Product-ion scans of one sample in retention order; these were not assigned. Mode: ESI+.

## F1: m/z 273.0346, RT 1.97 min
271.1317 ... 999 / 268.0254 ... 89 / 251.0839 ... 77 / 250.0180 ... 384 / 249.1181 ... 41 / 233.0694 ... 51 / 226.0206 ... 49 / 225.0600 ... 52 / 216.9806 ... 73 / 208.0106 ... 115 / 207.0569 ... 155 / 206.0269 ... 309 / 188.0146 ... 121 / 183.0120 ... 426 / 181.0396 ... 47 / 180.9580 ... 42 / 174.9969 ... 59 / 172.9550 ... 44 / 166.9996 ... 46 / 166.9778 ... 79 / 166.0022 ... 41 / 165.0003 ... 513 / 163.0298 ... 74 / 163.0040 ... 135 / 137.0594 ... 65 / 126.0428 ... 40 / 106.9365 ... 41 / 91.0536 ... 253

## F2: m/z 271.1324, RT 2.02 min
271.1324 ... 999 / 269.0941 ... 51 / 268.0262 ... 83 / 264.9064 ... 78 / 247.0076 ... 83 / 233.0812 ... 116 / 226.0724 ... 83 / 218.0956 ... 91 / 208.0161 ... 56 / 207.0568 ... 235 / 204.0294 ... 56 / 203.8772 ... 66 / 202.0923 ... 73 / 198.9739 ... 119 / 194.1192 ... 51 / 187.0246 ... 63 / 183.0813 ... 303 / 183.0111 ... 56 / 181.0362 ... 83 / 179.0234 ... 71 / 174.9985 ... 157 / 165.0025 ... 341 / 161.0161 ... 131 / 154.9778 ... 78 / 143.0019 ... 68 / 124.1222 ... 81 / 99.0061 ... 71 / 91.0559 ... 83

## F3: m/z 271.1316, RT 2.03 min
271.1330 ... 999 / 258.0270 ... 65 / 254.0783 ... 53 / 251.0792 ... 153 / 249.1139 ... 65 / 233.0602 ... 59 / 231.0922 ... 69 / 227.1026 ... 61 / 207.0551 ... 355 / 206.0238 ... 69 / 205.0974 ... 59 / 205.0223 ... 53 / 189.0477 ... 260 / 185.0565 ... 84 / 183.0847 ... 96 / 181.0374 ... 133 / 174.8964 ... 84 / 174.1377 ... 86 / 173.0514 ... 82 / 166.9803 ... 69 / 164.9982 ... 127 / 164.0492 ... 53 / 161.0679 ... 168 / 156.9836 ... 72 / 125.0699 ... 82 / 117.0395 ... 74 / 91.0948 ... 67 / 91.0544 ... 302

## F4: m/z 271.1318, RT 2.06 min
271.1328 ... 999 / 269.2056 ... 45 / 251.0806 ... 122 / 233.0802 ... 52 / 226.0245 ... 61 / 225.0663 ... 66 / 208.0599 ... 86 / 208.0138 ... 67 / 207.0555 ... 389 / 205.0930 ... 87 / 204.0334 ... 54 / 195.0870 ... 48 / 189.0484 ... 106 / 185.0130 ... 51 / 183.0762 ... 50 / 181.0409 ... 74 / 174.0717 ... 140 / 165.0258 ... 82 / 165.0027 ... 71 / 163.0254 ... 163 / 163.0065 ... 175 / 160.9296 ... 64 / 150.9878 ... 80 / 145.0158 ... 52 / 132.9618 ... 48 / 126.0433 ... 141 / 119.0005 ... 96 / 117.0424 ... 83

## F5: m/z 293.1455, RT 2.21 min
293.1461 ... 999 / 277.0948 ... 75 / 271.1303 ... 66 / 256.0497 ... 26 / 251.0812 ... 182 / 233.0697 ... 58 / 228.0608 ... 28 / 227.1047 ... 42 / 218.1003 ... 28 / 207.0524 ... 100 / 206.1013 ... 28 / 203.1216 ... 27 / 200.1381 ... 31 / 196.0866 ... 26 / 189.0424 ... 33 / 183.0799 ... 26 / 181.0442 ... 83 / 179.1116 ... 26 / 179.0078 ... 33 / 163.0251 ... 60 / 161.0641 ... 49 / 148.0614 ... 31 / 145.0154 ... 28 / 143.0020 ... 49 / 116.0049 ... 27 / 89.0640 ... 32 / 81.0678 ... 28 / 80.0469 ... 26

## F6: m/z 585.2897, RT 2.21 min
585.2896 ... 892 / 583.2963 ... 999 / 567.3035 ... 31 / 539.2726 ... 15 / 533.6111 ... 11 / 526.2964 ... 77 / 525.2897 ... 126 / 484.1541 ... 12 / 472.2373 ... 12 / 423.0840 ... 10 / 422.1583 ... 10 / 412.0787 ... 11 / 407.1845 ... 13 / 393.2086 ... 18 / 335.1078 ... 12 / 248.8505 ... 12 / 228.1447 ... 12 / 192.0979 ... 10 / 191.0457 ... 11 / 159.0665 ... 17 / 143.0710 ... 16 / 99.0440 ... 13 / 93.0730 ... 10 / 85.0271 ... 21

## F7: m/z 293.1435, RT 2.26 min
293.1436 ... 999 / 277.0935 ... 35 / 271.1332 ... 37 / 265.1011 ... 22 / 251.0782 ... 72 / 247.0870 ... 22 / 233.0679 ... 68 / 232.0527 ... 17 / 225.0662 ... 21 / 218.0993 ... 24 / 207.0546 ... 124 / 189.0492 ... 30 / 185.0749 ... 19 / 184.1121 ... 16 / 183.0760 ... 55 / 181.0399 ... 68 / 175.0719 ... 16 / 174.0685 ... 30 / 163.0295 ... 95 / 161.0672 ... 77 / 160.0572 ... 15 / 145.0181 ... 61 / 126.0503 ... 20 / 119.0028 ... 22 / 100.9912 ... 28 / 92.0091 ... 17 / 89.0610 ... 23 / 81.9528 ... 16

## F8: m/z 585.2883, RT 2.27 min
585.2893 ... 626 / 583.2940 ... 999 / 527.2941 ... 13 / 526.2972 ... 63 / 525.2869 ... 196

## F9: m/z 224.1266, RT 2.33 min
224.1252 ... 999 / 219.1088 ... 67 / 214.0341 ... 51 / 210.0414 ... 53 / 209.0840 ... 53 / 205.1609 ... 85 / 205.1300 ... 59 / 201.0857 ... 61 / 200.0804 ... 117 / 180.0168 ... 71 / 178.0883 ... 65 / 178.0643 ... 65 / 175.0308 ... 67 / 165.1080 ... 55 / 131.0900 ... 55 / 126.0886 ... 73 / 115.0535 ... 63 / 108.0824 ... 38 / 98.0985 ... 99 / 97.9667 ... 59 / 84.0787 ... 57

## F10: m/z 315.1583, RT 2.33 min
315.1586 ... 999 / 313.1292 ... 20 / 297.2587 ... 26 / 277.0983 ... 81 / 251.0825 ... 89 / 233.0687 ... 65 / 226.1044 ... 27 / 218.1010 ... 33 / 207.0558 ... 142 / 189.0468 ... 47 / 183.0815 ... 28 / 181.0394 ... 83 / 177.1158 ... 25 / 173.0785 ... 25 / 166.0877 ... 22 / 163.0267 ... 56 / 161.0654 ... 37 / 156.1375 ... 67 / 152.0569 ... 27 / 148.0592 ... 43 / 145.0171 ... 65 / 133.0859 ... 41 / 128.1065 ... 78 / 126.0901 ... 28 / 120.0816 ... 88 / 119.0014 ... 24 / 112.1095 ... 22 / 89.0583 ... 49

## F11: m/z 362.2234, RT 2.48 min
360.2288 ... 66 / 360.1776 ... 86 / 355.2044 ... 54 / 344.1440 ... 66 / 335.1182 ... 54 / 308.1160 ... 62 / 289.1813 ... 55 / 269.0266 ... 58 / 239.1428 ... 76 / 213.1261 ... 59 / 190.0860 ... 58 / 178.1190 ... 61 / 177.1131 ... 102 / 164.1010 ... 114 / 155.1007 ... 272 / 147.1043 ... 52 / 134.0879 ... 63 / 133.0867 ... 999 / 124.0816 ... 103 / 115.0570 ... 55 / 111.0736 ... 135 / 107.0672 ... 52 / 102.0670 ... 441 / 91.0725 ... 52 / 90.0625 ... 101 / 89.0580 ... 899 / 87.0428 ... 139 / 80.0545 ... 438

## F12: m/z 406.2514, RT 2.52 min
404.2180 ... 89 / 404.1863 ... 44 / 335.1510 ... 41 / 300.1584 ... 41 / 299.1477 ... 40 / 283.1687 ... 64 / 221.1396 ... 105 / 202.7914 ... 43 / 188.1121 ... 42 / 178.1143 ... 39 / 177.1133 ... 320 / 175.1066 ... 49 / 155.1027 ... 117 / 147.0392 ... 41 / 146.0950 ... 89 / 145.0761 ... 47 / 144.0845 ... 45 / 137.0631 ... 45 / 133.0870 ... 827 / 124.0795 ... 240 / 120.0807 ... 48 / 111.0729 ... 50 / 103.0378 ... 49 / 102.0671 ... 344 / 90.0628 ... 83 / 89.0600 ... 999 / 87.0425 ... 145 / 80.0541 ... 132

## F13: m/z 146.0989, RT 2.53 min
146.0993 ... 999 / 144.0810 ... 23 / 123.0063 ... 16 / 122.0474 ... 17 / 121.9984 ... 51 / 119.0973 ... 10 / 118.0964 ... 744 / 117.0877 ... 139 / 91.0766 ... 86

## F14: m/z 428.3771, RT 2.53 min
426.4127 ... 25 / 426.3153 ... 53 / 335.3473 ... 20 / 289.2398 ... 23 / 283.2390 ... 20 / 221.1962 ... 55 / 215.1294 ... 20 / 188.1138 ... 19 / 177.1577 ... 248 / 168.1514 ... 21 / 166.1334 ... 44 / 164.1512 ... 55 / 155.1423 ... 147 / 146.1320 ... 61 / 144.1162 ... 36 / 134.1250 ... 59 / 133.1216 ... 559 / 131.1032 ... 34 / 124.1133 ... 132 / 123.1188 ... 21 / 121.1223 ... 19 / 107.0976 ... 69 / 103.0643 ... 40 / 102.0940 ... 262 / 90.0877 ... 35 / 89.0830 ... 999 / 87.0678 ... 93 / 80.0753 ... 111

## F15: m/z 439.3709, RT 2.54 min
437.3593 ... 54 / 407.3239 ... 38 / 283.2520 ... 87 / 221.1962 ... 152 / 188.1515 ... 116 / 177.1597 ... 370 / 175.1427 ... 72 / 166.1345 ... 365 / 155.1404 ... 117 / 151.0956 ... 36 / 146.1316 ... 111 / 144.1160 ... 232 / 134.1293 ... 35 / 133.1221 ... 470 / 124.1163 ... 77 / 120.1096 ... 63 / 117.1216 ... 43 / 115.1050 ... 111 / 111.1024 ... 49 / 107.0968 ... 75 / 103.1000 ... 61 / 102.0943 ... 162 / 99.0695 ... 35 / 90.0883 ... 63 / 89.0834 ... 999 / 88.0698 ... 39 / 87.0652 ... 120 / 80.0765 ... 36

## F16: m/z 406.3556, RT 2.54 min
404.3052 ... 74 / 392.2317 ... 74 / 388.2718 ... 78 / 386.2416 ... 85 / 383.2459 ... 83 / 343.2946 ... 72 / 342.3370 ... 92 / 309.2742 ... 85 / 305.8975 ... 90 / 279.2167 ... 101 / 246.1874 ... 83 / 197.0429 ... 72 / 182.1525 ... 74 / 177.1589 ... 170 / 175.1272 ... 80 / 164.1122 ... 71 / 155.1374 ... 72 / 146.1419 ... 87 / 142.1254 ... 81 / 136.1104 ... 159 / 133.1207 ... 816 / 131.1174 ... 116 / 124.1157 ... 344 / 119.1162 ... 76 / 103.0718 ... 72 / 102.0962 ... 143 / 89.0833 ... 999 / 80.0744 ... 206

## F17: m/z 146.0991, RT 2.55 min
146.0979 ... 999 / 131.9927 ... 16 / 122.0503 ... 20 / 121.9968 ... 54 / 121.9407 ... 19 / 119.0983 ... 35 / 118.0967 ... 900 / 117.0912 ... 49 / 97.9910 ... 18 / 91.0781 ... 152

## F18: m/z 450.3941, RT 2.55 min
448.4573 ... 35 / 448.3647 ... 25 / 447.8547 ... 49 / 447.3589 ... 52 / 283.2476 ... 31 / 221.1965 ... 43 / 204.1362 ... 38 / 199.1809 ... 41 / 188.1519 ... 52 / 178.1614 ... 29 / 177.1596 ... 344 / 175.1416 ... 26 / 166.1341 ... 57 / 164.1475 ... 49 / 155.1405 ... 213 / 146.1324 ... 142 / 144.1215 ... 32 / 133.1215 ... 832 / 131.1040 ... 97 / 124.1138 ... 234 / 111.1034 ... 43 / 107.0975 ... 54 / 103.0666 ... 46 / 102.0943 ... 226 / 90.0868 ... 79 / 89.0826 ... 999 / 87.0658 ... 148 / 80.0750 ... 102

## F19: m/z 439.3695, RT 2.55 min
437.3714 ... 104 / 437.3320 ... 66 / 436.3307 ... 84 / 435.3349 ... 68 / 375.3069 ... 79 / 303.2220 ... 71 / 283.2519 ... 88 / 282.2507 ... 75 / 243.2275 ... 69 / 218.1632 ... 129 / 211.1749 ... 114 / 201.1704 ... 66 / 177.1615 ... 206 / 175.1375 ... 69 / 166.1310 ... 240 / 164.1521 ... 74 / 145.0898 ... 69 / 144.1139 ... 225 / 140.1138 ... 69 / 133.1215 ... 824 / 131.1078 ... 66 / 124.1157 ... 92 / 120.1150 ... 64 / 115.1064 ... 377 / 102.0935 ... 66 / 90.0855 ... 85 / 89.0829 ... 999 / 87.0669 ... 178

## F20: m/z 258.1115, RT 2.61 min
258.1119 ... 999 / 256.2417 ... 76 / 241.1611 ... 145 / 241.0725 ... 59 / 234.0425 ... 85 / 231.0504 ... 59 / 218.9970 ... 66 / 213.1527 ... 87 / 201.9966 ... 94 / 193.9792 ... 76 / 193.1199 ... 64 / 190.9261 ... 55 / 188.0135 ... 243 / 159.9699 ... 71 / 159.9348 ... 55 / 147.9384 ... 53 / 137.0954 ... 115 / 136.0856 ... 66 / 135.1178 ... 222 / 131.9890 ... 131 / 117.9346 ... 66 / 113.9779 ... 66 / 111.0812 ... 57 / 109.0998 ... 108 / 98.9709 ... 55 / 95.0830 ... 55 / 95.0494 ... 53 / 84.0841 ... 57

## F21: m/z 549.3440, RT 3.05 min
549.3442 ... 999 / 426.2749 ... 74 / 425.2658 ... 47 / 424.2593 ... 85 / 302.1969 ... 65 / 301.1909 ... 299 / 300.1835 ... 524 / 299.1756 ... 370 / 284.1551 ... 33 / 271.1443 ... 78 / 269.1280 ... 22 / 241.1705 ... 72 / 240.1597 ... 37 / 239.1548 ... 39 / 228.1618 ... 25 / 227.1532 ... 46 / 225.1391 ... 117 / 213.1444 ... 36 / 211.1240 ... 58 / 199.1233 ... 23 / 198.1140 ... 24 / 196.1067 ... 24 / 195.0919 ... 35 / 166.0862 ... 54 / 164.0700 ... 21 / 136.1109 ... 26 / 122.0958 ... 30 / 83.0909 ... 23

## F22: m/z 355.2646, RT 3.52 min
355.2674 ... 999 / 331.1940 ... 265 / 331.1596 ... 141 / 314.1856 ... 154 / 313.1929 ... 249 / 310.2624 ... 152 / 309.2549 ... 229 / 299.2011 ... 102 / 259.1737 ... 157 / 241.1591 ... 113 / 215.1784 ... 216 / 213.1665 ... 124 / 199.1471 ... 183 / 187.1489 ... 121 / 173.1350 ... 128 / 159.1142 ... 148 / 155.0870 ... 117 / 149.1365 ... 166 / 147.1208 ... 229 / 145.1007 ... 241 / 131.0849 ... 101 / 117.0691 ... 128 / 109.1019 ... 130 / 107.0828 ... 121 / 105.0699 ... 221 / 93.0694 ... 176 / 91.0538 ... 260 / 81.0715 ... 110

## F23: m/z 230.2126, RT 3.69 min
230.2141 ... 999 / 213.2096 ... 85 / 212.1995 ... 110 / 203.2249 ... 87 / 202.2191 ... 879 / 188.1452 ... 87 / 131.0894 ... 110 / 119.0487 ... 70 / 96.0534 ... 87

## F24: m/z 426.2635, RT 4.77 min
424.3061 ... 666 / 409.3405 ... 586 / 351.2154 ... 639 / 325.1900 ... 466 / 324.6739 ... 493 / 322.3128 ... 493 / 306.2540 ... 852 / 295.1629 ... 733 / 285.2321 ... 999 / 278.1577 ... 466 / 258.1088 ... 626 / 237.0757 ... 639 / 203.1811 ... 533 / 198.9543 ... 546 / 190.1665 ... 533 / 189.1610 ... 906 / 182.0979 ... 466 / 179.1119 ... 546 / 179.0635 ... 466 / 178.1121 ... 466 / 177.1457 ... 613 / 165.0883 ... 945 / 164.1305 ... 559 / 147.0241 ... 706 / 127.9606 ... 493 / 112.1254 ... 493 / 89.0600 ... 466 / 81.0685 ... 586

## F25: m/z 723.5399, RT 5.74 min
723.5413 ... 14 / 720.5025 ... 29 / 719.5006 ... 24 / 441.3661 ... 12 / 353.3129 ... 24 / 335.3010 ... 16 / 311.2943 ... 20 / 310.2894 ... 209 / 309.2863 ... 999 / 291.2747 ... 11 / 221.1424 ... 11 / 177.1163 ... 43 / 135.1192 ... 12 / 133.0884 ... 98 / 121.1037 ... 14 / 95.0874 ... 12 / 89.0611 ... 122 / 87.0449 ... 19

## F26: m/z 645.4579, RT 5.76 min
645.4570 ... 999 / 643.4650 ... 5 / 601.4229 ... 7 / 588.4515 ... 20 / 587.4506 ... 50 / 557.4003 ... 7 / 408.2217 ... 8 / 407.2137 ... 14 / 389.2054 ... 5 / 363.1853 ... 45 / 331.1881 ... 5 / 285.2933 ... 7 / 284.2894 ... 6 / 283.2817 ... 18 / 275.1311 ... 12 / 231.0966 ... 6 / 177.1233 ... 9 / 133.0944 ... 20 / 123.1233 ... 6 / 119.0939 ... 5 / 89.0647 ... 21 / 87.0478 ... 6

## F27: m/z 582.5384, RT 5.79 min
582.5391 ... 24 / 566.5142 ... 14 / 565.5099 ... 51 / 285.3108 ... 24 / 284.3075 ... 195 / 283.3030 ... 999 / 177.1376 ... 18 / 133.1052 ... 33 / 103.0532 ... 12 / 89.0716 ... 30

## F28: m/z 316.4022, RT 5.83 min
314.3875 ... 287 / 314.3352 ... 305 / 306.2914 ... 139 / 298.3312 ... 370 / 297.2897 ... 250 / 297.1301 ... 111 / 296.2623 ... 305 / 295.1964 ... 231 / 283.3351 ... 240 / 203.1946 ... 259 / 185.0534 ... 268 / 147.0004 ... 222 / 137.1654 ... 444 / 112.9756 ... 314 / 111.1478 ... 592 / 110.1342 ... 342 / 109.1299 ... 601 / 103.0665 ... 259 / 97.1295 ... 999 / 95.1060 ... 435 / 89.0803 ... 361 / 83.1058 ... 740 / 81.0920 ... 860 / 79.0742 ... 213

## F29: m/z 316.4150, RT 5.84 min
314.8905 ... 413 / 314.3879 ... 299 / 314.3209 ... 264 / 301.2387 ... 310 / 258.1809 ... 402 / 219.1806 ... 230 / 161.1484 ... 356 / 123.1552 ... 700 / 109.1344 ... 344 / 98.1309 ... 390 / 97.1308 ... 494 / 95.1183 ... 321 / 95.0739 ... 321 / 83.1118 ... 999 / 82.0802 ... 344 / 81.0936 ... 562

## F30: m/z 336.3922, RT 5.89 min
336.3919 ... 999 / 225.2246 ... 68 / 224.2209 ... 868 / 195.1689 ... 138 / 194.1626 ... 60 / 164.1784 ... 20 / 152.1707 ... 58 / 150.1548 ... 105 / 136.1697 ... 15 / 119.1324 ... 10 / 110.1395 ... 9 / 109.1470 ... 15

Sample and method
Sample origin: Homo sapiens
Mass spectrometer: maXis
Extract: 90% ethanol
Material: feces (swab extract)
Project: AMG 500 09202016
MassIVE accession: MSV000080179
